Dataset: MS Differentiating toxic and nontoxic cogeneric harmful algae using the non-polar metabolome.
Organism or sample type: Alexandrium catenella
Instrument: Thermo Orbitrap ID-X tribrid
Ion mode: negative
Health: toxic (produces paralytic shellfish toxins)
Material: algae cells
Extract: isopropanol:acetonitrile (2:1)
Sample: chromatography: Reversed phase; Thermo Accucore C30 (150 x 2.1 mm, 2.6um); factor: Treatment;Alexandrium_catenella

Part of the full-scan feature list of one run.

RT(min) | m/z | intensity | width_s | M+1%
4.07 | 602.479 | 1.1e5 | 6 | -
4.08 | 862.505 | 3.7e5 | 6 | 31
4.08 | 1221.783 | 2.1e5 | 3 | 65
4.08 | 988.710 | 1.2e5 | 4 | 69
4.08 | 1616.111 | 9.4e4 | 3 | 133
4.08 | 910.561 | 8.8e4 | 5 | -
4.09 | 700.477 | 2.2e5 | 8 | 55
4.09 | 796.594 | 2.2e5 | 5 | 53
4.09 | 549.527 | 1.9e5 | 5 | 47
4.09 | 1593.112 | 1.9e5 | 4 | 76
4.09 | 929.489 | 1.5e5 | 5 | 53
4.09 | 1175.777 | 1.2e5 | 3 | 61
4.10 | 1588.036 | 5.1e5 | 3 | 84
4.10 | 1041.545 | 2.3e5 | 8 | 65
4.10 | 1448.034 | 1.2e5 | 4 | 123
4.10 | 1610.019 | 1.1e5 | 4 | 99
4.10 | 765.483 | 4.1e5 | 2 | -
4.10 | 689.488 | 4.0e5 | 4 | 33
4.10 | 674.476 | 3.8e5 | 5 | 32
4.10 | 1381.006 | 3.2e5 | 4 | 88
4.10 | 933.575 | 3.1e5 | 3 | 51
4.10 | 797.516 | 2.3e5 | 4 | -
4.10 | 1059.555 | 2.2e5 | 3 | 71
4.10 | 1048.505 | 1.8e5 | 3 | 85
4.10 | 651.532 | 1.6e5 | 6 | 45
4.10 | 231.932 | 1.6e5 | 6 | -
4.10 | 667.527 | 1.3e5 | 5 | 67
4.10 | 735.484 | 9.2e4 | 2 | -
4.10 | 499.004 | 8.6e4 | 12 | -
4.11 | 195.811 | 5.6e5 | 4 | -
4.11 | 971.503 | 4.9e5 | 3 | 67
4.11 | 759.518 | 4.7e5 | 6 | 39
4.11 | 1009.591 | 3.6e5 | 4 | 69
4.11 | 199.805 | 3.0e5 | 4 | -
4.11 | 731.489 | 3.0e5 | 4 | 68
4.11 | 882.559 | 2.2e5 | 5 | 64
4.11 | 170.833 | 1.9e5 | 4 | -
4.11 | 168.836 | 1.0e5 | 4 | -
4.11 | 873.537 | 1.0e5 | 4 | -
4.11 | 915.513 | 1.0e5 | 3 | 68
4.11 | 661.468 | 1.0e5 | 4 | -
4.12 | 775.497 | 4.2e5 | 4 | 62
4.12 | 495.454 | 2.2e5 | 4 | 38
4.12 | 963.603 | 1.9e5 | 18 | -
4.12 | 995.632 | 1.2e5 | 4 | 72
4.12 | 774.500 | 1.1e5 | 4 | -
4.12 | 172.830 | 1.0e5 | 4 | -
4.12 | 816.563 | 9.7e4 | 6 | -
4.13 | 1151.956 | 2.1e5 | 3 | 84
4.13 | 991.581 | 1.9e5 | 4 | 87
4.13 | 600.440 | 1.4e5 | 4 | 38
4.13 | 664.388 | 9.1e4 | 4 | -
4.13 | 811.514 | 8.6e4 | 4 | -
4.14 | 1571.055 | 3.3e5 | 3 | 107
4.14 | 746.467 | 2.8e5 | 8 | 36
4.14 | 1034.525 | 2.7e5 | 3 | 95
4.14 | 1059.592 | 2.4e5 | 4 | 99
4.14 | 1230.983 | 1.9e5 | 3 | 74
4.14 | 852.548 | 1.7e5 | 5 | 45
4.14 | 937.587 | 1.4e5 | 4 | 69
4.14 | 173.435 | 1.4e5 | 12 | -
4.14 | 1599.080 | 1.3e5 | 3 | -
4.14 | 200.859 | 1.2e5 | 5 | -
4.14 | 714.525 | 1.1e5 | 6 | -
4.14 | 880.550 | 9.6e4 | 5 | 72
4.14 | 649.480 | 9.1e4 | 6 | -
4.14 | 1342.004 | 9.0e4 | 4 | 132
4.15 | 812.509 | 2.8e5 | 4 | 53
4.15 | 818.551 | 1.1e5 | 4 | -
4.15 | 632.451 | 9.2e4 | 3 | -
4.16 | 1600.077 | 3.3e5 | 4 | 97
4.16 | 887.517 | 1.1e5 | 6 | -
4.17 | 776.532 | 2.6e5 | 5 | 54
4.17 | 1125.713 | 2.4e5 | 4 | 81
4.17 | 1597.069 | 1.2e5 | 3 | 134
4.17 | 858.610 | 9.3e4 | 4 | 49
4.17 | 1624.089 | 9.0e4 | 3 | -
4.18 | 890.525 | 5.4e5 | 5 | 53
4.18 | 936.515 | 3.2e5 | 4 | 72
4.20 | 728.507 | 3.3e5 | 6 | 40
4.20 | 665.511 | 1.4e5 | 8 | 60
4.20 | 852.584 | 1.3e5 | 4 | 42
4.20 | 315.007 | 9.5e4 | 25 | -
4.21 | 583.414 | 1.3e5 | 5 | -
4.22 | 764.568 | 3.0e5 | 5 | 48
4.22 | 924.551 | 2.2e5 | 4 | 53
4.22 | 861.560 | 1.9e5 | 6 | 51
4.22 | 906.556 | 1.3e5 | 3 | 68
4.22 | 952.547 | 1.0e5 | 3 | -
4.22 | 800.545 | 3.7e5 | 4 | 53
4.22 | 792.561 | 2.3e5 | 4 | 58
4.22 | 838.551 | 2.1e5 | 4 | 59
4.22 | 1177.767 | 1.1e5 | 4 | -
4.23 | 908.611 | 2.8e5 | 4 | 65
4.23 | 946.549 | 1.3e5 | 4 | 67
4.23 | 771.527 | 1.0e5 | 6 | 53
4.23 | 1178.831 | 9.8e4 | 4 | 86
4.23 | 714.544 | 8.8e4 | 4 | -
4.24 | 620.489 | 3.3e5 | 4 | 46
4.24 | 846.610 | 2.9e5 | 4 | 60
4.24 | 963.586 | 1.6e5 | 6 | 52
4.24 | 688.477 | 1.3e5 | 4 | 40
4.25 | 832.616 | 2.1e5 | 4 | 49
4.25 | 711.484 | 1.8e5 | 7 | 42
4.25 | 758.579 | 1.6e5 | 4 | 55
4.25 | 1027.566 | 9.6e4 | 6 | -
4.25 | 549.527 | 8.8e4 | 5 | -
4.26 | 675.465 | 4.6e5 | 4 | 37
4.26 | 821.467 | 1.9e5 | 5 | 59
4.26 | 750.500 | 1.5e5 | 4 | -
4.26 | 1043.561 | 1.3e5 | 4 | 93
4.26 | 707.489 | 1.1e5 | 4 | 48
4.26 | 674.468 | 1.0e5 | 4 | -
4.26 | 743.452 | 9.2e4 | 5 | -
4.27 | 751.496 | 5.5e5 | 4 | 54
4.27 | 1029.597 | 2.7e5 | 4 | 68
4.27 | 828.621 | 2.7e5 | 4 | 53
4.27 | 911.520 | 2.5e5 | 5 | 67
4.27 | 933.518 | 1.1e5 | 4 | 57
4.27 | 467.014 | 1.0e5 | 21 | -
4.27 | 1184.841 | 8.8e4 | 3 | 61
4.28 | 787.514 | 3.9e5 | 4 | -
4.28 | 843.561 | 1.5e5 | 12 | 54
4.28 | 609.484 | 1.3e5 | 4 | -
4.28 | 819.484 | 1.2e5 | 5 | 49
4.28 | 610.505 | 1.2e5 | 10 | -
4.28 | 810.538 | 1.2e5 | 4 | -
4.28 | 814.533 | 8.8e4 | 4 | -
4.29 | 1041.545 | 2.8e5 | 8 | 79
4.29 | 1355.720 | 2.3e5 | 5 | 81
4.29 | 789.511 | 1.0e5 | 5 | 55
4.29 | 872.554 | 9.9e4 | 4 | -
4.29 | 356.998 | 9.0e4 | 6 | -
4.29 | 384.356 | 8.8e4 | 12 | -
4.30 | 1153.971 | 1.4e5 | 4 | 84
4.30 | 1241.722 | 1.1e5 | 4 | -
4.30 | 451.039 | 9.5e4 | 47 | -
4.31 | 997.648 | 5.2e5 | 4 | 65
4.31 | 688.492 | 4.9e5 | 5 | 38
4.31 | 922.551 | 2.6e5 | 5 | 63
4.31 | 806.543 | 2.4e5 | 4 | 55
4.31 | 844.535 | 1.3e5 | 4 | -
4.32 | 663.495 | 2.5e5 | 6 | 44
4.32 | 968.541 | 1.9e5 | 4 | 55
4.32 | 681.542 | 1.6e5 | 8 | -
4.32 | 758.488 | 1.0e5 | 5 | -
4.32 | 1121.334 | 9.1e4 | 4 | -
4.32 | 368.999 | 8.9e4 | 18 | -
4.32 | 666.456 | 8.9e4 | 5 | -
4.33 | 699.517 | 2.9e5 | 6 | 47
4.33 | 866.600 | 2.6e5 | 4 | 68
4.33 | 866.564 | 2.2e5 | 4 | 61
4.33 | 769.547 | 1.9e5 | 4 | 46
4.33 | 813.494 | 1.6e5 | 4 | 46
4.33 | 849.514 | 1.5e5 | 7 | -
4.33 | 212.911 | 1.4e5 | 9 | -
4.34 | 793.468 | 3.8e5 | 4 | 54
4.34 | 767.504 | 2.1e5 | 4 | 48
4.35 | 755.531 | 1.9e5 | 5 | 53
4.35 | 714.508 | 1.1e5 | 5 | -
4.35 | 341.145 | 9.3e4 | 30 | -
4.35 | 839.510 | 1.0e5 | 4 | -
4.35 | 479.091 | 9.3e4 | 16 | -
4.36 | 299.099 | 5.1e5 | 15 | -
4.36 | 383.353 | 3.0e5 | 12 | -
4.36 | 633.485 | 2.5e5 | 6 | -
4.36 | 521.470 | 1.4e5 | 8 | 47
4.36 | 750.477 | 1.1e5 | 2 | -
4.36 | 401.005 | 1.0e5 | 9 | -
4.36 | 326.988 | 9.2e4 | 14 | -
4.37 | 293.176 | 2.9e5 | 8 | -
4.37 | 869.500 | 2.4e5 | 3 | 46
4.37 | 345.104 | 2.1e5 | 16 | -
4.37 | 749.473 | 1.3e5 | 2 | -
4.37 | 483.454 | 1.2e5 | 5 | -
4.37 | 706.537 | 1.1e5 | 5 | -
4.37 | 248.961 | 1.0e5 | 6 | -
4.37 | 835.539 | 9.5e4 | 6 | -
4.37 | 273.017 | 8.8e4 | 21 | -
4.37 | 1025.550 | 8.6e4 | 4 | 78
4.38 | 916.583 | 5.1e5 | 4 | 45
4.38 | 933.539 | 3.7e5 | 6 | 58
4.38 | 611.452 | 1.7e5 | 7 | -
4.38 | 525.454 | 1.5e5 | 5 | -
4.38 | 1470.013 | 1.5e5 | 3 | -
4.38 | 774.495 | 1.2e5 | 4 | 48
4.38 | 1291.991 | 8.7e4 | 3 | -
4.39 | 725.532 | 2.9e5 | 4 | 48
4.39 | 743.532 | 2.9e5 | 4 | 42
4.39 | 852.585 | 1.7e5 | 4 | 60
4.39 | 1347.957 | 1.2e5 | 3 | 109
4.39 | 849.535 | 1.2e5 | 4 | -
4.39 | 537.018 | 1.1e5 | 17 | -
4.39 | 501.036 | 9.9e4 | 6 | -
4.40 | 836.581 | 3.7e5 | 4 | 45
4.40 | 564.463 | 3.6e5 | 4 | 42
4.40 | 719.452 | 1.8e5 | 4 | 50
4.40 | 955.559 | 1.6e5 | 3 | 49
4.40 | 915.545 | 1.5e5 | 8 | -
4.40 | 667.472 | 1.1e5 | 3 | -
4.41 | 650.468 | 5.1e5 | 4 | 22
4.41 | 1167.987 | 2.5e5 | 4 | 83
4.41 | 731.522 | 1.7e5 | 3 | -
4.41 | 419.032 | 1.3e5 | 19 | -
4.41 | 1028.887 | 1.1e5 | 2 | -
4.41 | 981.487 | 1.1e5 | 4 | 59
4.41 | 417.017 | 9.3e4 | 22 | -
4.41 | 766.505 | 9.0e4 | 3 | -
4.42 | 660.501 | 5.1e5 | 3 | 38
4.42 | 772.522 | 4.1e5 | 4 | 34
4.42 | 876.552 | 3.6e5 | 4 | 50
4.42 | 1043.561 | 2.0e5 | 6 | 79
4.42 | 850.568 | 1.1e5 | 13 | -
4.42 | 642.490 | 1.1e5 | 4 | -
4.42 | 1154.974 | 9.5e4 | 3 | -
4.42 | 614.496 | 9.4e4 | 2 | -
4.42 | 734.499 | 8.7e4 | 3 | -
4.42 | 882.684 | 8.6e4 | 3 | -
4.43 | 815.506 | 3.7e5 | 7 | 57
4.43 | 1185.994 | 2.7e5 | 3 | 85
4.43 | 589.495 | 2.2e5 | 3 | -
4.43 | 621.485 | 1.7e5 | 3 | 46
4.43 | 800.552 | 1.5e5 | 3 | -
4.43 | 659.505 | 1.0e5 | 4 | -
4.43 | 774.479 | 1.0e5 | 4 | -
4.43 | 1099.664 | 9.9e4 | 3 | -
4.43 | 770.480 | 8.9e4 | 4 | -
4.43 | 676.492 | 8.8e4 | 5 | -
4.44 | 746.488 | 3.0e5 | 5 | -
4.44 | 916.549 | 1.1e5 | 8 | -
4.44 | 883.493 | 1.1e5 | 4 | -
4.45 | 636.277 | 1.8e5 | 4 | -
4.45 | 689.511 | 1.5e5 | 8 | 53
4.45 | 367.264 | 1.3e5 | 6 | -
4.46 | 800.553 | 2.1e5 | 4 | -
4.46 | 985.519 | 2.0e5 | 9 | -
4.46 | 767.532 | 1.6e5 | 6 | 52
4.46 | 706.436 | 1.3e5 | 6 | -
4.46 | 724.402 | 1.3e5 | 3 | -
4.46 | 332.998 | 9.7e4 | 38 | -
4.46 | 1496.045 | 9.4e4 | 4 | 81
4.46 | 254.987 | 8.8e4 | 27 | -
4.47 | 1213.984 | 2.5e5 | 4 | 83
4.47 | 909.509 | 1.5e5 | 5 | -
4.47 | 1576.094 | 1.3e5 | 3 | 83
4.47 | 1522.060 | 2.6e5 | 3 | 90
4.47 | 688.425 | 2.5e5 | 3 | 34
4.47 | 728.514 | 1.4e5 | 4 | -
4.47 | 1193.668 | 9.1e4 | 4 | 76
4.47 | 417.000 | 8.7e4 | 10 | -
4.48 | 816.563 | 4.2e5 | 2 | -
4.48 | 793.514 | 4.1e5 | 2 | -
4.48 | 811.464 | 3.9e5 | 2 | 70
4.48 | 1548.076 | 2.7e5 | 3 | 76
4.48 | 231.932 | 2.0e5 | 4 | -
4.48 | 871.465 | 1.8e5 | 3 | -
4.48 | 762.529 | 1.7e5 | 4 | 74
4.48 | 802.561 | 1.2e5 | 5 | -
4.48 | 801.557 | 1.2e5 | 6 | -
4.48 | 744.519 | 1.1e5 | 3 | 61
4.48 | 1133.788 | 9.3e4 | 5 | 91
4.48 | 961.642 | 8.9e4 | 20 | -
4.49 | 819.530 | 4.7e5 | 3 | 53
4.49 | 863.545 | 3.5e5 | 3 | 69
4.49 | 485.274 | 3.0e5 | 3 | -
4.49 | 837.530 | 2.5e5 | 3 | 50
4.49 | 1075.784 | 1.5e5 | 2 | -
4.49 | 843.561 | 1.4e5 | 7 | 74
4.49 | 787.503 | 1.4e5 | 3 | 78
4.49 | 439.252 | 1.2e5 | 3 | -
4.49 | 968.637 | 1.2e5 | 6 | -
4.50 | 602.455 | 5.6e5 | 3 | 33
4.50 | 1080.634 | 4.7e5 | 4 | 70
4.50 | 666.404 | 4.0e5 | 3 | -
4.50 | 1341.021 | 2.3e5 | 2 | 91
4.50 | 941.561 | 1.7e5 | 4 | 58
4.50 | 629.474 | 1.6e5 | 2 | -
4.50 | 937.587 | 1.3e5 | 4 | 68
4.50 | 977.637 | 1.2e5 | 10 | 58
4.50 | 1001.550 | 1.0e5 | 4 | -
4.51 | 1067.633 | 4.9e5 | 3 | 63
4.51 | 991.634 | 3.4e5 | 4 | 68
4.51 | 917.618 | 2.6e5 | 4 | 51
4.51 | 965.618 | 2.6e5 | 3 | 59
4.51 | 523.359 | 2.2e5 | 3 | -
4.51 | 159.975 | 1.8e5 | 4 | -
4.51 | 986.522 | 1.7e5 | 9 | -
4.51 | 831.543 | 1.2e5 | 7 | -
4.51 | 1002.553 | 1.1e5 | 3 | -
4.51 | 901.549 | 1.1e5 | 7 | -
4.51 | 479.352 | 1.0e5 | 2 | -
4.51 | 529.281 | 9.0e4 | 3 | -
4.51 | 621.429 | 8.9e4 | 2 | -
4.52 | 1155.987 | 4.4e5 | 4 | 96
4.52 | 679.433 | 4.1e5 | 4 | 38
4.52 | 771.451 | 3.4e5 | 3 | 58
4.52 | 963.603 | 3.0e5 | 4 | 50
4.52 | 1017.650 | 2.5e5 | 6 | 80
4.52 | 933.539 | 2.2e5 | 4 | 67
4.52 | 505.351 | 2.2e5 | 2 | -
4.52 | 731.558 | 2.1e5 | 3 | 64
4.52 | 967.635 | 1.8e5 | 4 | -
4.52 | 846.549 | 1.6e5 | 7 | -
4.52 | 991.580 | 1.5e5 | 4 | 65
4.52 | 737.498 | 1.5e5 | 4 | -
4.52 | 674.464 | 1.4e5 | 3 | -
4.52 | 579.510 | 1.2e5 | 4 | -
4.52 | 634.466 | 1.2e5 | 6 | -
4.52 | 1133.966 | 1.2e5 | 4 | -
4.52 | 156.981 | 1.0e5 | 3 | -
4.52 | 522.363 | 9.6e4 | 3 | -
4.52 | 770.534 | 9.3e4 | 3 | -
4.52 | 549.359 | 8.8e4 | 3 | -
4.53 | 680.472 | 1.2e5 | 2 | -
4.53 | 264.991 | 8.9e4 | 3 | -
4.54 | 693.495 | 1.2e5 | 2 | -
4.55 | 1178.955 | 4.3e5 | 4 | 73
4.55 | 293.176 | 3.5e5 | 7 | -
4.55 | 862.597 | 1.6e5 | 4 | 57
4.55 | 1485.102 | 1.6e5 | 4 | 117
4.55 | 1700.254 | 1.1e5 | 3 | 142
4.55 | 1222.963 | 1.0e5 | 4 | -
4.55 | 1030.600 | 9.4e4 | 3 | -
4.55 | 324.254 | 9.2e4 | 4 | -
4.55 | 631.458 | 9.0e4 | 5 | -
4.56 | 845.546 | 3.4e5 | 7 | -
4.56 | 675.465 | 3.4e5 | 5 | 39
4.56 | 875.553 | 2.3e5 | 4 | 44
4.56 | 840.582 | 2.0e5 | 3 | 34
4.56 | 469.030 | 1.5e5 | 6 | -
4.56 | 815.514 | 1.5e5 | 4 | -
4.56 | 795.563 | 1.5e5 | 4 | -
4.56 | 1297.943 | 1.4e5 | 3 | 94
4.56 | 959.626 | 1.3e5 | 12 | -
4.56 | 1134.969 | 1.2e5 | 3 | -
4.56 | 1269.950 | 1.2e5 | 4 | 81
4.56 | 880.580 | 1.1e5 | 5 | 62
4.56 | 1104.793 | 1.1e5 | 4 | 68
4.57 | 781.519 | 2.6e5 | 4 | 53
4.57 | 769.468 | 1.3e5 | 6 | -
4.57 | 674.468 | 9.2e4 | 3 | -
4.58 | 761.494 | 2.7e5 | 4 | -
4.58 | 1601.166 | 1.6e5 | 7 | 111
4.58 | 1139.729 | 1.1e5 | 4 | 65
4.58 | 639.484 | 9.7e4 | 7 | -
4.58 | 965.492 | 2.4e5 | 4 | 69
4.58 | 1295.024 | 1.9e5 | 4 | 86
4.58 | 739.537 | 1.6e5 | 4 | -
4.58 | 703.503 | 1.6e5 | 7 | -
4.58 | 827.510 | 1.4e5 | 6 | -
4.58 | 593.498 | 1.3e5 | 5 | -
4.58 | 383.353 | 1.3e5 | 8 | -
4.59 | 719.510 | 1.9e5 | 3 | 44
4.59 | 683.477 | 1.2e5 | 5 | 40
4.59 | 683.032 | 9.2e4 | 6 | -
4.59 | 879.528 | 9.0e4 | 4 | -
4.60 | 1502.086 | 3.3e5 | 3 | 82
4.60 | 790.532 | 1.9e5 | 5 | 66
4.61 | 887.520 | 5.6e5 | 4 | 53
4.61 | 592.494 | 2.7e5 | 6 | -
4.61 | 576.499 | 1.5e5 | 4 | -
4.61 | 701.547 | 1.1e5 | 4 | -
4.61 | 981.524 | 1.0e5 | 4 | 94
4.61 | 597.017 | 8.6e4 | 10 | -
4.62 | 612.476 | 1.6e5 | 4 | 62
4.62 | 1839.188 | 1.4e5 | 4 | 118
4.62 | 950.537 | 1.3e5 | 4 | -
4.62 | 710.496 | 9.4e4 | 4 | -
4.62 | 1045.682 | 8.7e4 | 6 | -
4.63 | 807.483 | 4.3e5 | 6 | 52
4.63 | 736.483 | 1.7e5 | 4 | 64
4.63 | 690.493 | 1.5e5 | 6 | -
4.63 | 830.564 | 1.2e5 | 4 | 71
4.63 | 727.496 | 1.1e5 | 4 | -
4.63 | 173.436 | 9.2e4 | 4 | -
4.63 | 367.002 | 8.7e4 | 10 | -
4.64 | 798.610 | 3.9e5 | 5 | 44
4.64 | 1132.627 | 3.1e5 | 6 | 83
4.64 | 909.517 | 1.6e5 | 6 | -
4.64 | 789.529 | 1.1e5 | 3 | -
4.64 | 415.001 | 8.9e4 | 37 | -
4.64 | 606.529 | 8.7e4 | 3 | -
4.65 | 578.479 | 3.3e5 | 5 | 28
4.65 | 949.534 | 1.6e5 | 6 | -
4.65 | 867.545 | 1.6e5 | 4 | 52
4.65 | 892.541 | 9.6e4 | 3 | -
4.65 | 383.014 | 9.4e4 | 3 | -
4.66 | 852.584 | 1.4e5 | 3 | 50
4.67 | 604.521 | 3.6e5 | 2 | -
4.67 | 849.573 | 3.2e5 | 6 | 42
4.67 | 1135.350 | 9.1e4 | 6 | -
4.68 | 1094.650 | 1.8e5 | 6 | 77
4.68 | 788.495 | 1.2e5 | 6 | -
4.68 | 742.505 | 8.8e4 | 8 | -
4.69 | 748.446 | 1.5e5 | 6 | 51
4.70 | 761.507 | 2.4e5 | 6 | -
4.70 | 676.513 | 2.3e5 | 6 | -
4.70 | 798.511 | 1.6e5 | 8 | -
4.70 | 1656.164 | 1.4e5 | 4 | 153
4.70 | 1182.002 | 1.4e5 | 3 | 62
